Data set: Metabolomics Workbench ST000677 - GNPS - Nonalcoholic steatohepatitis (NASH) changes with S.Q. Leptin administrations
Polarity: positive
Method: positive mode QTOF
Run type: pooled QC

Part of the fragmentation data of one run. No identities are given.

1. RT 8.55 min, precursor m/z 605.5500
S (above 40% of base peak) at m/z 605.5490.
M (10-40%) at m/z 237.2397 236.2365.
W (below 10%) at m/z 603.6595 587.5872 575.5927 549.2500 369.3952 368.4039 335.1803 279.1129 267.2680 265.2683 264.2664 255.2446 254.2486 254.2334 252.2657 251.2603 250.2486 225.2421 224.2358 223.0533 215.1417 135.1185.

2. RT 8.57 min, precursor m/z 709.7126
S (above 40% of base peak) at m/z 709.7048.
M (10-40%) at m/z 604.5829 88.1123.
W (below 10%) at m/z 692.6293 671.6149 664.4721 664.4322 622.6315 622.5984 608.3936 604.6344 496.2841 431.2553 264.2692 236.2346 60.0672 59.0620.

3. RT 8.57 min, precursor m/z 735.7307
S (above 40% of base peak) at m/z 735.7323.
M (10-40%) at m/z 88.1131.
W (below 10%) at m/z 733.1949 718.5474 648.6201 630.6572 630.6329 630.6085 612.6150 606.6246 339.2928 282.2777 264.2635 262.2532 185.0727 184.0719 59.0630.

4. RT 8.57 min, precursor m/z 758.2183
S (above 40% of base peak) at m/z 758.2194.
M (10-40%) at m/z 281.0507.
W (below 10%) at m/z 503.1058 429.0869 415.0344 355.0697 341.0193 326.9672 295.1022 221.0830 207.0334 184.0727 147.0636.

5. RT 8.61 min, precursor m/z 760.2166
S (above 40% of base peak) at m/z 760.2130.
M (10-40%) at m/z 184.0726.
W (below 10%) at m/z 505.1033 504.1126 503.1073 431.1017 431.0774 430.0947 429.0801 417.0420 416.0424 415.0306 357.0636 356.0692 343.0169 342.0187 341.0204 328.9679 297.0980 283.0489 282.0425 281.0527 221.0802 207.0327 185.0748 149.0598 148.0630.

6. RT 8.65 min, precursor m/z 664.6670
S (above 40% of base peak) at m/z 664.6673 646.6443.
M (10-40%) at m/z 608.3893 552.3272 496.2681.
W (below 10%) at m/z 647.6755 647.6539 647.5703 647.5366 644.6374 629.5678 629.5430 629.5214 628.6335 616.6371 606.6085 551.3382 551.3171 495.2659 440.2136 439.2103 377.2510 369.3612 296.2869 280.2939 279.2838 278.2821 59.0630.

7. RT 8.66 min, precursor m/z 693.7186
S (above 40% of base peak) at m/z 693.7129 658.5787 415.2709 414.2657.
M (10-40%) at m/z 648.6240 630.6459 630.6091 413.2646 338.2774 337.2715 303.1404 302.1451 301.1405 88.1133.
W (below 10%) at m/z 676.5544 675.6820 675.6535 675.6290 633.6406 606.6155 396.3584 395.3474 393.3315 340.2921 339.2850 303.1579 262.2605 262.2451.

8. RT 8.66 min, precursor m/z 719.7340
S (above 40% of base peak) at m/z 719.7307.
M (10-40%) at m/z 441.3054 88.1123.
W (below 10%) at m/z 717.3636 701.6829 701.6287 683.6693 659.6312 632.6457 618.6072 589.4620 578.5222 339.2792 333.1948 301.1363 284.2783 283.2804 282.2812 184.0865 184.0732 124.9992.

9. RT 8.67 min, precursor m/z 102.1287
S (above 40% of base peak) at m/z 102.1273 60.0468.
M (10-40%) at m/z 60.0823.
W (below 10%) at m/z 58.0672.

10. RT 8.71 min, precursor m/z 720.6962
S (above 40% of base peak) at m/z 720.6932.
M (10-40%) at m/z 579.5328.
W (below 10%) at m/z 703.5811 703.4875 685.6519 662.6302 644.6253 619.6230 618.6307 449.3718 423.3513 369.3525 313.1386 296.2981 253.2524 184.0748 59.0628.

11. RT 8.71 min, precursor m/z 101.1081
S (above 40% of base peak) at m/z 101.1092 59.0624.
M (10-40%) at m/z 60.0482.
W (below 10%) at m/z 60.0923 60.0847.

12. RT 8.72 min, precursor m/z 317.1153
S (above 40% of base peak) at m/z 317.1160.
M (10-40%) at m/z 256.9629.
W (below 10%) at m/z 300.1910 258.2467 128.9514.

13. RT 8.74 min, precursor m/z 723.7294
S (above 40% of base peak) at m/z 723.7316.
M (10-40%) at m/z 663.4537 618.6137 88.1130.
W (below 10%) at m/z 721.4095 706.4944 664.4498 636.6242 607.3848 600.6078 551.3431 551.3188 370.3537 369.3542 264.2679 59.0632.

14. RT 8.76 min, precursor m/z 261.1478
S (above 40% of base peak) at m/z 201.0188 140.0007 98.9756.
M (10-40%) at m/z 261.1511 242.9749 226.1458 159.9982 159.9616 158.9956 141.0004 99.9900.
W (below 10%) at m/z 159.0362 99.9780.

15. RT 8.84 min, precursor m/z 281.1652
S (above 40% of base peak) at m/z 151.0275 150.0259 149.0226.
M (10-40%) at m/z 281.1633 207.0901.
W (below 10%) at m/z 206.0886 205.0859 123.0339 122.0311 121.0269.

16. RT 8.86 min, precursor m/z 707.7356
S (above 40% of base peak) at m/z 707.7337.
M (10-40%) at m/z 648.5717 524.4764 429.2375 88.1109.
W (below 10%) at m/z 690.7042 672.6061 672.5828 647.5679 647.5474 634.6307 630.5615 630.5252 620.6367 620.6100 581.3759 524.4545 523.4820 434.3534 433.3333 410.3723 409.3290 338.2665 337.2821 317.1151 185.0815 184.0716 59.0603.

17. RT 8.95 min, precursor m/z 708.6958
S (above 40% of base peak) at m/z 708.6908.
M (10-40%) at m/z 575.5007 435.3454 411.3440 59.0629.
W (below 10%) at m/z 706.4346 691.5825 650.6422 632.6280 603.5316 547.4659 521.4558 463.3756 437.3600 409.3292 407.3167 264.2672 263.2369.

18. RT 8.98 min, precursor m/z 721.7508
S (above 40% of base peak) at m/z 721.7505.
M (10-40%) at m/z 88.1137.
W (below 10%) at m/z 719.1793 703.7314 703.6747 634.6841 634.6636 634.6419 580.5616 580.5341 579.5461 451.2134 370.3521 268.2998 184.0714 59.0635.

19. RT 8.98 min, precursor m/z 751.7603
S (above 40% of base peak) at m/z 751.7617.
M (10-40%) at m/z 710.3825 102.1284.
W (below 10%) at m/z 734.6553 711.3826 709.3792 650.6306 634.6785 634.6216 632.6363 614.6252 361.2806 264.2686 89.1173 88.1130.

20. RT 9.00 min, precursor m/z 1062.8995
S (above 40% of base peak) at m/z 1062.8937 672.6185.
W (below 10%) at m/z 1045.8386 413.2639.

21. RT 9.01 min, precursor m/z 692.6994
S (above 40% of base peak) at m/z 692.6971 414.2674.
M (10-40%) at m/z 413.2662 301.1397.
W (below 10%) at m/z 674.6550 657.5803 634.6652 302.1430 59.0621.

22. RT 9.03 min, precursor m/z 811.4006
S (above 40% of base peak) at m/z 811.4020.
M (10-40%) at m/z 709.3785 184.0731.
W (below 10%) at m/z 752.5485 185.0770.

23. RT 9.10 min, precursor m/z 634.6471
S (above 40% of base peak) at m/z 634.6441.
M (10-40%) at m/z 616.6370 266.2821.
W (below 10%) at m/z 617.6282 617.4169 616.5822 368.4167 368.3902 291.2292 284.3025 284.2887 266.1877 265.1770.

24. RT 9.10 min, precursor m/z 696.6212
S (above 40% of base peak) at m/z 678.6716.
M (10-40%) at m/z 591.5369 581.5417 537.4775 495.4386 437.3554 423.3451 397.3246 369.3496.
W (below 10%) at m/z 679.6605 679.5500 661.5994 660.6672 579.5689 577.5242 577.5077 563.4968 563.4796 439.3760 425.3657 412.3875 411.3486 409.3304 346.3261 328.3170 310.3073 282.2758 264.2652.

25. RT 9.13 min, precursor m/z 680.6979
S (above 40% of base peak) at m/z 663.4517.
M (10-40%) at m/z 680.7007 607.3893 551.3289 495.2642.
W (below 10%) at m/z 662.6680 439.2004 59.0628.

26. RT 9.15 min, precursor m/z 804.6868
S (above 40% of base peak) at m/z 804.6763.
M (10-40%) at m/z 414.2670 413.2638.
W (below 10%) at m/z 802.1478 801.9733 787.6591 769.7426 745.4785 744.6172 621.4916 603.5157 601.5321 577.5151 575.5036 573.4901 573.4647 549.4966 495.4454 495.4223 413.2314 184.0732 88.1135.

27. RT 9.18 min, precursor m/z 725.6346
S (above 40% of base peak) at m/z 725.6396.
W (below 10%) at m/z 723.2876 708.6668 686.9276 666.4846 666.4534 665.4528 566.5130 542.5095 542.4893 426.3744 413.2657 335.1210 189.1668 88.1125 59.0623.

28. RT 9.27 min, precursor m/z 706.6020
S (above 40% of base peak) at m/z 706.6068 369.3492 367.3345.
M (10-40%) at m/z 688.6873 671.5862 671.5622 640.6232 184.0732.
W (below 10%) at m/z 689.7015 689.6669 689.5922 688.6143 688.5834 671.4164 647.5469 646.6314 641.6331 641.6097 640.6534 629.5342 309.2443 303.2322 243.2059 229.1971 219.2089 189.1591 161.1308 147.1192.

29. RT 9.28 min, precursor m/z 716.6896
S (above 40% of base peak) at m/z 716.6888.
M (10-40%) at m/z 59.0627.
W (below 10%) at m/z 699.5955.

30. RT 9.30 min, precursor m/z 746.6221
S (above 40% of base peak) at m/z 746.6158.
M (10-40%) at m/z 686.6298 680.6153 523.4696.
W (below 10%) at m/z 744.2443 729.6804 729.6351 702.5920 688.5610 686.4388 664.6829 640.6347 605.5288 501.3931 473.3605 327.2845 184.0740 161.1328 89.1153 89.0719 88.1122 88.0775.

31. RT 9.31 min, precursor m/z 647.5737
S (above 40% of base peak) at m/z 647.5707.
M (10-40%) at m/z 369.3503.
W (below 10%) at m/z 645.5408 645.3986 615.6140 535.4464 463.4313 441.2981 441.2829 439.3549 427.3454 385.3210 385.3020 385.2157 371.2980 367.3436 359.2900 279.2314 279.1987 277.2171 247.2418 243.2298 189.1608 161.1302 95.0868.

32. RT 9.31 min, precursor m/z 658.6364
S (above 40% of base peak) at m/z 640.6264.
M (10-40%) at m/z 658.6445 360.3509.

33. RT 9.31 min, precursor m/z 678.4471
S (above 40% of base peak) at m/z 660.6627 643.6350.
M (10-40%) at m/z 642.6339 292.2995 264.2676.
W (below 10%) at m/z 661.6584 641.6288 630.6548 363.3622 362.3604 361.3550 360.3504 282.2784.

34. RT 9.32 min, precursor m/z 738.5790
S (above 40% of base peak) at m/z 738.5800.
M (10-40%) at m/z 680.6208.
W (below 10%) at m/z 736.2454 721.6510 721.6051 703.5835 637.6617 605.5317 579.5314 577.5121 576.5227 551.4915 550.4958 549.4728 523.4667 492.4105 467.4113 466.3953 465.3810 464.3784 463.3728 441.3850 440.3806 439.3729 438.3635 437.3570 436.3435 80.9501.

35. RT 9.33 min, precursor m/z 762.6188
S (above 40% of base peak) at m/z 601.5154 573.4857 491.4059 489.3911 465.3926 463.3758.
M (10-40%) at m/z 745.6286 680.6166 575.5006 547.4667 545.4536 519.4388 517.4229 467.4066 184.0726.
W (below 10%) at m/z 760.2262 727.6198 579.5262 578.5219 521.4518 493.4231 263.2350 261.2212.

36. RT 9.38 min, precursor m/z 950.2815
S (above 40% of base peak) at m/z 950.2816.
W (below 10%) at m/z 890.6145 808.5822 749.7106 59.0635.

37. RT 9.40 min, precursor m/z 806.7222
S (above 40% of base peak) at m/z 577.5161 575.5003.
M (10-40%) at m/z 789.6636 747.4894 623.4976 523.4689 184.0732 88.1122.
W (below 10%) at m/z 788.7693 771.6666 603.5262 549.4953 533.4163 509.4130 502.4966 495.4407 414.2667 264.2681.

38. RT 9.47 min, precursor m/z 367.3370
S (above 40% of base peak) at m/z 367.3363 88.1131.
M (10-40%) at m/z 89.1165.
W (below 10%) at m/z 322.3105 159.1155 145.0989 133.1005.

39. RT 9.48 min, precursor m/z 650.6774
S (above 40% of base peak) at m/z 650.6727.
M (10-40%) at m/z 632.6647 282.3153.
W (below 10%) at m/z 648.5767 633.6679 633.6414 632.7031 632.6232 368.3889 354.3714 314.3375 301.1425 300.3208 296.3410 296.3301 282.2796 268.2950 264.2706.

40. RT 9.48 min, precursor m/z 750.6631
S (above 40% of base peak) at m/z 750.6589.
M (10-40%) at m/z 549.4839 477.3928.
W (below 10%) at m/z 732.7179 715.6218 603.5251 591.5237 589.5175 577.5201 575.5002 563.4991 535.4661 533.4576 522.5202 521.4745 521.4532 519.4400 507.4403 505.4201 493.4198 491.4117 479.4099 467.4102 465.3964 463.3734 453.3936 451.3781 88.1130.

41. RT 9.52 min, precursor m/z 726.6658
S (above 40% of base peak) at m/z 726.6599.
M (10-40%) at m/z 481.4265.
W (below 10%) at m/z 724.3584 709.6496 708.7137 708.6780 685.4236 667.4897 666.4974 543.4818 537.4804 526.4662 525.4626 523.4672 509.4525 495.4702 495.4372 467.4086 453.4210 453.3836 367.3848 310.3068 88.1129.

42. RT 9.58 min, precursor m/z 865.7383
S (above 40% of base peak) at m/z 865.7361.
M (10-40%) at m/z 592.5008 578.5200 566.4832.
W (below 10%) at m/z 848.7172 805.6017 780.5716 648.5101 624.5019 622.4866 600.4926 598.4875 591.4944 577.5225 570.4590 565.4783 552.5076 551.4988 549.4869 546.4594 545.4607 544.4422 543.4365 520.4443 519.4392.

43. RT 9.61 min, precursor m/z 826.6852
S (above 40% of base peak) at m/z 826.6879 603.5312.
M (10-40%) at m/z 527.4072.
W (below 10%) at m/z 809.6652 808.7460 481.4230 161.1309.

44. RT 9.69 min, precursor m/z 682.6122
S (above 40% of base peak) at m/z 682.6166 369.3485.
M (10-40%) at m/z 665.5912 665.4507 297.2404.
W (below 10%) at m/z 665.5488 647.6251 647.5729 609.3956 497.2587 496.2552 259.2438 175.1492.

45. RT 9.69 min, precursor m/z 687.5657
S (above 40% of base peak) at m/z 687.5634.
M (10-40%) at m/z 392.2851 391.2829 279.1562 149.0215.
W (below 10%) at m/z 685.4164 670.6426 627.2922 370.3579 369.3577 319.2244 280.1607 262.1465 261.1436 206.0917 205.0832 168.0348 167.0317 150.0252 114.1344.

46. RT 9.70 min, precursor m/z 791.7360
S (above 40% of base peak) at m/z 774.6660 576.5056 574.4880 546.4549 518.4263 517.4204 496.4428 495.4372 494.4261.
M (10-40%) at m/z 756.6542 604.5316 602.5218 575.5012 573.4830 550.4871 548.4702 547.4703 545.4529 522.4601 520.4427 519.4347 493.4225 492.4084 491.4078.
W (below 10%) at m/z 578.5200 549.4847 521.4564 261.2211.

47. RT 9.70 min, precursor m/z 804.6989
S (above 40% of base peak) at m/z 804.6986.
M (10-40%) at m/z 507.4406.
W (below 10%) at m/z 802.1215 795.6479 787.6666 786.7613 745.4645 744.6195 621.4806 603.5284 601.5179 573.4863 561.4764 549.4884 545.4678 545.4425 540.5151 535.4714 533.4545 533.4344 522.5266 519.4275 505.4229 482.4306 481.4248 414.2665 413.2625 184.0705.

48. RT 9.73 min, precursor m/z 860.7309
S (above 40% of base peak) at m/z 860.7266 549.4857.
M (10-40%) at m/z 843.7032 577.5152 551.5016.
W (below 10%) at m/z 825.6979 603.5345 589.4829 587.4651 575.4976 573.4872 561.4516 313.2731.

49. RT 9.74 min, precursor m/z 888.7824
S (above 40% of base peak) at m/z 871.7255 577.5073 576.5036.
M (10-40%) at m/z 575.4991.
W (below 10%) at m/z 853.7123 615.4872 614.4849 605.5383 604.5399 603.5264 602.5129 601.5167 600.5120 591.4840 589.4794 579.5294 578.5196.

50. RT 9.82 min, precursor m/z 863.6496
S (above 40% of base peak) at m/z 863.6519.
M (10-40%) at m/z 604.5341 576.5021.
W (below 10%) at m/z 860.8851 846.7188 603.5329 602.5192 592.5149 578.5246 575.4984 564.4886 564.4566 550.4850 549.4769 547.4676 88.1130.

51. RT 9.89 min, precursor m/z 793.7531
S (above 40% of base peak) at m/z 576.5051 548.4738 522.4573 520.4421 519.4391 496.4428 495.4397 494.4277.
M (10-40%) at m/z 604.5358 578.5206 575.5009 550.4899 549.4852 547.4696 521.4541 493.4238.
W (below 10%) at m/z 791.1741 776.6808 758.6677 603.5318 577.5145 524.4733 523.4706 492.4090 491.4057 264.2386 263.2354.
